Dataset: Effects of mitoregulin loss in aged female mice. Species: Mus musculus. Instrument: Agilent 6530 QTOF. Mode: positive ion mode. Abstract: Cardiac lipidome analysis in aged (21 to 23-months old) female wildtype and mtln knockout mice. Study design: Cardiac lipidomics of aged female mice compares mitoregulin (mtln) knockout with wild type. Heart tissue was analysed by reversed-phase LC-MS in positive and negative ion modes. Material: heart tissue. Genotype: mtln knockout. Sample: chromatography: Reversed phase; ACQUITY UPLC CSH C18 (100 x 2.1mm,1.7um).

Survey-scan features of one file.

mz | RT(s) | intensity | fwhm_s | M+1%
429.241 | 283 | 6.6e3 | 6 | -
149.023 | 283 | 5.7e3 | 6 | -
261.134 | 283 | 3.9e3 | 31 | -
756.505 | 284 | 4.6e3 | 4 | 53
514.483 | 285 | 1.8e4 | 5 | 51
338.341 | 285 | 7.0e3 | 9 | 24
293.320 | 285 | 1.8e3 | 4 | -
340.287 | 286 | 1.0e4 | 6 | 51
679.563 | 286 | 6.6e3 | 4 | 55
555.510 | 286 | 2.1e3 | 5 | -
458.421 | 286 | 2.2e4 | 4 | 35
388.343 | 286 | 1.7e4 | 4 | 25
472.438 | 286 | 1.4e4 | 5 | 34
763.607 | 286 | 4.8e3 | 3 | 49
416.374 | 286 | 4.5e3 | 5 | 29
783.574 | 286 | 3.9e3 | 4 | 55
408.382 | 286 | 3.4e3 | 6 | 33
259.191 | 286 | 3.0e3 | 4 | -
430.371 | 286 | 2.8e3 | 6 | 47
129.055 | 286 | 2.1e3 | 4 | -
434.320 | 287 | 7.2e3 | 6 | 50
409.274 | 287 | 6.7e3 | 4 | 30
449.320 | 287 | 5.9e3 | 7 | 33
698.341 | 287 | 5.9e3 | 4 | 43
867.627 | 287 | 4.5e3 | 6 | 57
768.423 | 287 | 2.8e3 | 4 | 41
782.446 | 287 | 2.7e3 | 4 | 45
640.408 | 287 | 1.9e3 | 7 | -
377.324 | 287 | 1.9e3 | 4 | -
324.326 | 288 | 7.5e3 | 4 | 24
519.488 | 288 | 1.8e3 | 5 | -
665.546 | 289 | 2.7e3 | 5 | 43
368.426 | 289 | 2.0e3 | 6 | -
460.274 | 289 | 1.9e3 | 14 | -
354.337 | 290 | 4.3e3 | 4 | 22
303.129 | 290 | 3.8e3 | 24 | -
588.440 | 290 | 2.9e3 | 5 | -
173.078 | 290 | 1.7e3 | 33 | -
405.296 | 291 | 7.8e3 | 9 | -
593.403 | 291 | 3.3e3 | 5 | -
331.160 | 291 | 3.1e3 | 24 | -
225.132 | 291 | 2.1e3 | 59 | -
492.801 | 291 | 2.0e3 | 18 | -
728.495 | 291 | 2.8e3 | 4 | -
406.309 | 291 | 2.0e3 | 7 | -
427.284 | 291 | 1.9e3 | 26 | -
317.145 | 292 | 5.7e3 | 23 | 16
384.807 | 292 | 4.3e3 | 3 | -
767.614 | 293 | 1.0e4 | 5 | 50
384.312 | 293 | 7.5e3 | 6 | -
570.447 | 293 | 2.3e3 | 6 | -
489.871 | 293 | 1.8e3 | 6 | -
682.437 | 293 | 1.8e3 | 22 | -
840.597 | 294 | 6.0e3 | 4 | 51
761.461 | 294 | 3.4e3 | 5 | 47
725.453 | 294 | 3.1e3 | 4 | 24
795.576 | 294 | 2.6e3 | 4 | 52
826.582 | 295 | 1.3e4 | 4 | 56
659.267 | 295 | 1.3e4 | 5 | 35
666.368 | 295 | 8.2e3 | 5 | 40
694.400 | 295 | 6.1e3 | 5 | 43
736.447 | 295 | 5.2e3 | 4 | 41
1263.594 | 295 | 5.2e3 | 4 | 76
720.421 | 295 | 4.4e3 | 5 | 41
684.469 | 295 | 3.5e3 | 5 | 46
1328.716 | 295 | 3.2e3 | 4 | 73
1033.569 | 295 | 2.0e3 | 5 | 65
627.320 | 295 | 2.0e3 | 4 | -
812.566 | 295 | 2.0e3 | 4 | 70
1342.730 | 295 | 1.7e3 | 3 | 77
788.543 | 296 | 2.1e3 | 4 | 45
422.399 | 296 | 3.0e3 | 6 | -
211.193 | 297 | 1.7e3 | 11 | -
544.330 | 298 | 5.0e3 | 5 | 69
545.329 | 298 | 4.8e3 | 5 | 59
628.479 | 298 | 4.0e3 | 5 | 40
560.423 | 298 | 3.6e3 | 14 | -
580.434 | 298 | 3.0e3 | 6 | 41
574.438 | 298 | 2.8e3 | 4 | -
239.223 | 298 | 2.5e3 | 23 | -
1087.649 | 298 | 2.2e3 | 5 | 69
822.563 | 298 | 4.4e3 | 23 | 61
225.209 | 298 | 3.2e3 | 30 | -
473.318 | 298 | 2.7e3 | 4 | -
263.179 | 298 | 2.4e3 | 5 | -
417.295 | 299 | 4.0e3 | 6 | 32
423.322 | 299 | 2.2e3 | 5 | -
612.483 | 300 | 4.6e3 | 5 | 40
678.424 | 300 | 4.6e3 | 6 | 117
398.328 | 300 | 2.7e3 | 5 | 50
575.898 | 300 | 2.1e3 | 5 | -
509.324 | 300 | 1.8e3 | 6 | -
820.547 | 300 | 1.7e3 | 8 | 58
1017.129 | 301 | 2.4e3 | 6 | 101
430.425 | 301 | 2.0e3 | 3 | -
606.440 | 301 | 2.4e3 | 6 | 37
503.323 | 301 | 1.9e3 | 21 | -
390.335 | 302 | 9.5e3 | 5 | -
717.688 | 302 | 5.4e3 | 3 | 52
757.678 | 302 | 4.2e3 | 5 | 46
741.706 | 302 | 2.0e3 | 4 | -
368.353 | 303 | 7.7e3 | 5 | 33
374.360 | 303 | 3.0e3 | 4 | 38
406.307 | 303 | 2.1e3 | 9 | -
427.254 | 303 | 1.2e4 | 5 | 35
590.433 | 303 | 9.2e3 | 5 | 43
576.416 | 303 | 8.1e3 | 5 | 44
467.244 | 303 | 8.0e3 | 6 | 39
506.340 | 303 | 5.2e3 | 5 | 40
489.312 | 303 | 5.2e3 | 4 | -
502.317 | 303 | 4.6e3 | 18 | -
307.336 | 303 | 3.0e3 | 8 | -
385.368 | 303 | 2.5e3 | 6 | -
462.290 | 303 | 2.5e3 | 6 | -
445.264 | 303 | 2.2e3 | 6 | -
384.774 | 303 | 2.1e3 | 8 | 59
490.323 | 303 | 1.9e3 | 3 | -
745.568 | 303 | 1.9e3 | 4 | -
419.316 | 304 | 4.8e3 | 8 | 36
217.105 | 304 | 4.4e3 | 34 | -
476.326 | 304 | 4.4e3 | 11 | 24
702.212 | 304 | 4.1e3 | 5 | 58
367.356 | 304 | 1.8e3 | 5 | -
642.437 | 305 | 6.3e3 | 4 | 50
546.407 | 305 | 3.9e3 | 6 | -
562.410 | 305 | 2.5e3 | 6 | -
547.400 | 305 | 2.0e3 | 4 | -
712.512 | 305 | 4.2e3 | 4 | 42
441.299 | 306 | 3.8e3 | 12 | 42
225.131 | 306 | 1.9e3 | 6 | -
623.645 | 307 | 3.5e3 | 3 | -
422.398 | 307 | 3.4e3 | 6 | 40
444.382 | 307 | 2.9e3 | 8 | 37
694.467 | 307 | 2.6e3 | 3 | 45
494.496 | 308 | 1.9e3 | 3 | -
437.194 | 308 | 6.6e3 | 12 | -
425.446 | 308 | 4.0e3 | 9 | 39
687.675 | 308 | 2.2e3 | 6 | -
884.544 | 309 | 6.6e3 | 9 | 60
240.152 | 309 | 1.9e3 | 37 | -
319.335 | 310 | 1.3e4 | 6 | 25
716.690 | 310 | 5.6e3 | 6 | 56
749.603 | 310 | 1.9e3 | 6 | -
693.384 | 310 | 8.0e3 | 5 | 47
321.316 | 310 | 6.3e3 | 6 | 25
343.348 | 310 | 4.4e3 | 6 | -
125.131 | 310 | 1.7e3 | 6 | -
419.323 | 311 | 1.5e4 | 10 | 33
767.611 | 311 | 5.1e3 | 6 | 57
140.068 | 311 | 4.9e3 | 6 | -
1019.017 | 311 | 4.5e3 | 6 | 75
566.442 | 312 | 1.1e4 | 5 | 35
1006.661 | 312 | 4.0e3 | 4 | 70
860.543 | 312 | 3.1e3 | 6 | 63
824.562 | 312 | 1.8e3 | 24 | 46
376.298 | 313 | 3.8e3 | 7 | -
302.304 | 313 | 2.5e3 | 7 | -
358.367 | 313 | 1.9e3 | 88 | -
438.197 | 313 | 1.9e3 | 14 | -
385.330 | 314 | 7.1e3 | 6 | 30
502.319 | 315 | 3.8e3 | 60 | -
584.482 | 315 | 2.5e3 | 3 | -
525.902 | 315 | 2.1e3 | 6 | -
289.293 | 315 | 2.0e3 | 90 | -
506.421 | 315 | 3.2e3 | 16 | -
606.472 | 315 | 2.0e3 | 6 | -
458.397 | 316 | 4.6e3 | 6 | -
407.318 | 316 | 1.7e3 | 4 | -
436.415 | 317 | 6.8e3 | 4 | 38
520.436 | 317 | 2.1e3 | 20 | -
523.520 | 317 | 1.9e3 | 8 | 42
537.535 | 317 | 1.7e3 | 5 | -
656.482 | 318 | 5.3e3 | 5 | 42
441.299 | 318 | 4.7e3 | 16 | 45
743.586 | 318 | 3.1e3 | 4 | -
413.267 | 318 | 2.8e3 | 25 | 33
678.458 | 318 | 2.5e3 | 3 | 57
757.601 | 318 | 2.4e3 | 4 | 56
841.505 | 318 | 1.9e3 | 7 | -
836.544 | 318 | 7.7e3 | 7 | 52
826.542 | 319 | 3.0e3 | 6 | 53
221.111 | 320 | 2.7e3 | 36 | -
321.350 | 320 | 2.0e3 | 4 | -
408.311 | 320 | 1.8e3 | 17 | -
694.468 | 320 | 2.2e4 | 5 | 44
764.547 | 320 | 1.0e4 | 5 | 50
421.364 | 320 | 5.9e3 | 5 | 31
119.125 | 320 | 5.5e3 | 61 | -
778.562 | 320 | 4.3e3 | 4 | 52
407.314 | 320 | 2.7e3 | 6 | -
371.253 | 320 | 1.7e3 | 6 | -
481.875 | 322 | 7.7e3 | 5 | 66
698.482 | 322 | 3.1e3 | 6 | -
795.646 | 322 | 2.7e3 | 6 | 50
431.309 | 323 | 3.1e3 | 6 | -
665.141 | 323 | 2.1e3 | 4 | 37
934.641 | 323 | 1.6e4 | 5 | 57
939.597 | 323 | 1.0e4 | 5 | 54
955.571 | 323 | 9.9e3 | 5 | 58
398.335 | 323 | 2.0e3 | 6 | -
131.162 | 325 | 3.9e3 | 158 | -
384.774 | 325 | 1.7e3 | 48 | -
686.917 | 326 | 3.2e3 | 5 | 79
575.903 | 326 | 3.1e3 | 9 | 39
685.917 | 326 | 2.9e3 | 5 | 96
506.817 | 326 | 1.7e3 | 14 | -
217.104 | 327 | 5.2e3 | 50 | -
547.519 | 328 | 3.7e3 | 5 | -
587.512 | 328 | 2.9e3 | 4 | 42
523.520 | 328 | 2.7e3 | 6 | 46
242.284 | 328 | 2.1e3 | 306 | -
433.363 | 329 | 1.0e4 | 6 | 31
436.415 | 329 | 6.5e3 | 6 | 36
458.396 | 329 | 4.7e3 | 6 | 42
537.535 | 329 | 2.4e3 | 6 | 42
333.349 | 329 | 1.8e3 | 6 | -
222.112 | 330 | 5.6e3 | 59 | -
503.324 | 330 | 1.7e3 | 53 | -
541.263 | 330 | 5.9e3 | 6 | 46
536.312 | 330 | 2.0e3 | 4 | 53
124.087 | 330 | 1.9e3 | 65 | -
1050.790 | 330 | 1.7e3 | 5 | 57
653.437 | 330 | 1.7e3 | 6 | -
670.468 | 331 | 2.0e4 | 5 | 50
1006.766 | 331 | 1.7e4 | 5 | 61
740.546 | 331 | 1.0e4 | 5 | 52
354.302 | 331 | 7.8e3 | 6 | 46
336.262 | 331 | 5.4e3 | 5 | 71
707.593 | 331 | 4.9e3 | 5 | 46
526.395 | 331 | 4.8e3 | 4 | -
525.902 | 331 | 4.8e3 | 5 | -
754.562 | 331 | 4.0e3 | 5 | 60
283.176 | 331 | 4.0e3 | 304 | 32
675.425 | 331 | 2.4e3 | 5 | 52
691.401 | 331 | 1.9e3 | 4 | -
225.131 | 331 | 1.8e3 | 41 | -
788.544 | 333 | 5.3e3 | 7 | 47
771.518 | 333 | 2.0e3 | 9 | -
421.330 | 333 | 1.9e3 | 11 | -
399.348 | 333 | 1.8e3 | 11 | -
554.442 | 333 | 4.8e3 | 5 | -
665.142 | 333 | 3.3e3 | 4 | 49
352.357 | 335 | 4.4e3 | 6 | 29
672.441 | 335 | 1.9e3 | 9 | -
852.556 | 335 | 9.4e3 | 6 | 62
448.337 | 335 | 5.3e3 | 6 | 50
350.342 | 335 | 4.9e3 | 5 | 29
225.209 | 335 | 4.1e3 | 42 | -
806.517 | 336 | 2.9e3 | 3 | -
693.578 | 336 | 2.1e3 | 4 | 45
830.580 | 336 | 2.0e3 | 5 | -
173.078 | 336 | 1.7e3 | 46 | -
696.485 | 337 | 1.4e4 | 5 | 50
766.562 | 337 | 7.7e3 | 5 | 53
780.574 | 337 | 3.3e3 | 5 | 53
895.662 | 337 | 3.1e3 | 6 | 58
118.086 | 337 | 2.3e4 | 59 | 9
850.592 | 337 | 3.7e3 | 6 | 56
211.192 | 337 | 1.9e3 | 45 | -
701.442 | 337 | 1.8e3 | 4 | 51
261.131 | 338 | 4.3e3 | 47 | 17
752.536 | 338 | 1.9e3 | 10 | -
867.631 | 339 | 1.6e4 | 5 | 56
434.321 | 339 | 9.7e3 | 6 | 56
331.160 | 339 | 4.2e3 | 33 | -
186.058 | 340 | 1.1e4 | 55 | -
317.145 | 340 | 6.9e3 | 34 | 17
303.129 | 340 | 4.9e3 | 33 | 16
227.204 | 340 | 1.8e3 | 28 | -
239.223 | 340 | 2.9e3 | 43 | -
756.525 | 340 | 2.0e3 | 6 | 56
435.377 | 341 | 3.2e3 | 5 | 31
795.645 | 342 | 6.8e3 | 6 | 52
398.327 | 342 | 5.0e3 | 6 | 48
776.232 | 342 | 2.8e3 | 6 | 67
496.473 | 343 | 7.8e3 | 5 | 33
850.557 | 343 | 5.0e3 | 4 | 54
879.534 | 343 | 1.7e3 | 6 | 59
1006.766 | 345 | 1.9e4 | 6 | 65
665.139 | 345 | 2.0e3 | 5 | 44
336.262 | 345 | 4.9e3 | 6 | 58
608.464 | 345 | 3.2e3 | 7 | 44
778.539 | 345 | 2.9e3 | 9 | 47
712.503 | 346 | 3.1e3 | 8 | 35
958.595 | 347 | 8.6e3 | 9 | 62
972.610 | 347 | 4.6e3 | 9 | 58
822.561 | 347 | 3.8e3 | 8 | -
838.560 | 347 | 3.5e3 | 11 | 59
888.518 | 347 | 2.1e4 | 7 | 59
469.330 | 347 | 2.8e3 | 24 | -
242.282 | 347 | 1.8e3 | 6 | -
726.530 | 348 | 1.1e4 | 6 | 52
653.442 | 348 | 5.7e3 | 5 | 50
675.425 | 348 | 3.7e3 | 6 | 57
691.399 | 348 | 2.6e3 | 5 | 48
540.403 | 349 | 2.6e3 | 13 | -
656.508 | 350 | 3.0e3 | 4 | 35
378.373 | 350 | 2.4e3 | 5 | -
893.474 | 350 | 2.0e3 | 9 | -
525.901 | 351 | 2.0e3 | 7 | -
526.383 | 352 | 2.2e3 | 3 | 57
675.543 | 352 | 7.5e3 | 7 | 43
786.508 | 353 | 1.7e4 | 6 | 51
900.552 | 353 | 1.0e4 | 5 | 57
724.516 | 353 | 5.2e3 | 6 | 48
717.418 | 353 | 2.8e3 | 5 | 45
680.473 | 353 | 1.8e3 | 10 | -
866.570 | 353 | 1.8e3 | 14 | -
752.548 | 354 | 1.1e4 | 5 | 50
826.539 | 354 | 6.0e3 | 5 | 65
894.595 | 354 | 4.8e3 | 6 | 63
701.437 | 354 | 3.4e3 | 6 | 47
679.458 | 354 | 2.7e3 | 5 | -
808.511 | 354 | 2.2e3 | 6 | -
634.447 | 354 | 2.1e3 | 3 | -
433.243 | 354 | 1.7e3 | 22 | -
809.534 | 354 | 1.7e3 | 7 | 81
850.580 | 355 | 5.4e3 | 14 | 57
623.463 | 355 | 3.3e3 | 6 | 77
415.979 | 355 | 1.9e3 | 5 | 87
800.522 | 357 | 6.6e3 | 6 | 44
869.616 | 357 | 2.3e3 | 6 | 62
435.321 | 357 | 1.7e3 | 4 | -
449.395 | 357 | 1.4e4 | 5 | 35
413.267 | 357 | 2.0e3 | 16 | -
447.349 | 358 | 3.4e3 | 26 | -
762.537 | 358 | 2.0e3 | 10 | -
634.430 | 358 | 1.9e3 | 15 | -
526.370 | 358 | 1.9e3 | 6 | -
679.706 | 359 | 4.8e3 | 4 | 51
990.666 | 359 | 2.8e3 | 5 | 66
705.724 | 360 | 1.1e4 | 4 | 52
731.739 | 360 | 8.4e3 | 5 | 55
429.375 | 360 | 3.0e3 | 4 | 39
754.619 | 360 | 2.7e3 | 4 | -
221.111 | 360 | 2.2e3 | 26 | -
388.354 | 360 | 1.7e3 | 6 | 36
789.554 | 361 | 1.9e3 | 19 | -
534.452 | 361 | 1.7e3 | 31 | -
724.545 | 362 | 2.1e3 | 7 | -
498.349 | 362 | 1.8e3 | 5 | -
802.537 | 362 | 7.0e3 | 10 | 52
679.453 | 362 | 2.5e3 | 5 | -
723.554 | 363 | 3.5e3 | 11 | -
464.446 | 363 | 3.1e3 | 6 | -
1372.001 | 363 | 2.9e3 | 5 | 83
773.537 | 363 | 2.4e3 | 6 | 69
486.429 | 364 | 2.0e3 | 6 | -
876.553 | 364 | 1.9e4 | 6 | 57
814.570 | 364 | 6.4e3 | 10 | 63
836.536 | 364 | 5.4e3 | 7 | 64
344.228 | 364 | 3.5e3 | 301 | -
810.561 | 364 | 3.3e3 | 9 | 52
870.596 | 364 | 2.4e3 | 4 | 60
816.557 | 365 | 7.4e3 | 6 | 51
842.515 | 365 | 4.9e3 | 7 | 59
104.134 | 365 | 4.6e3 | 61 | -
894.527 | 365 | 4.2e3 | 8 | -
976.431 | 365 | 2.5e3 | 8 | 67
892.537 | 365 | 2.2e3 | 5 | 64
704.524 | 366 | 3.2e3 | 11 | -
540.410 | 366 | 2.6e3 | 5 | -
895.542 | 366 | 2.4e3 | 7 | -
705.541 | 366 | 2.2e3 | 4 | -
590.433 | 366 | 2.1e3 | 14 | -
667.492 | 366 | 2.0e3 | 6 | -
645.478 | 367 | 2.2e4 | 6 | 81
589.924 | 367 | 2.2e3 | 7 | 25
667.981 | 367 | 1.9e3 | 4 | -
430.655 | 367 | 8.4e3 | 6 | 84
1289.942 | 367 | 4.8e3 | 6 | 85
736.492 | 368 | 3.6e3 | 7 | 52
795.640 | 368 | 2.9e3 | 4 | -
225.133 | 368 | 1.9e3 | 42 | -
886.571 | 369 | 4.2e3 | 7 | 59
888.555 | 369 | 1.7e3 | 4 | 46
864.590 | 369 | 2.0e4 | 7 | 58
754.539 | 370 | 1.8e4 | 7 | 47
850.592 | 370 | 5.5e3 | 9 | 57
937.528 | 370 | 5.2e3 | 4 | 56
495.890 | 370 | 4.3e3 | 4 | 68
1002.447 | 370 | 4.3e3 | 3 | 59
872.576 | 370 | 3.4e3 | 6 | 55
904.567 | 370 | 2.9e3 | 6 | 43
911.514 | 370 | 2.5e3 | 10 | 76
840.044 | 370 | 2.4e3 | 2 | 90
819.562 | 370 | 2.2e3 | 7 | -
868.526 | 371 | 1.9e4 | 12 | 52
853.055 | 371 | 1.5e4 | 11 | -
845.068 | 371 | 3.4e3 | 11 | 63
950.543 | 371 | 2.2e3 | 6 | -
922.546 | 371 | 2.0e3 | 3 | -
738.523 | 372 | 3.4e3 | 11 | -
837.581 | 372 | 3.4e3 | 12 | -
1301.818 | 372 | 2.3e3 | 9 | 105
800.554 | 372 | 1.8e3 | 7 | -
1267.335 | 372 | 9.5e3 | 8 | 146
842.563 | 372 | 6.1e3 | 8 | -
575.907 | 372 | 5.6e3 | 7 | 64
809.578 | 372 | 5.5e3 | 8 | 45
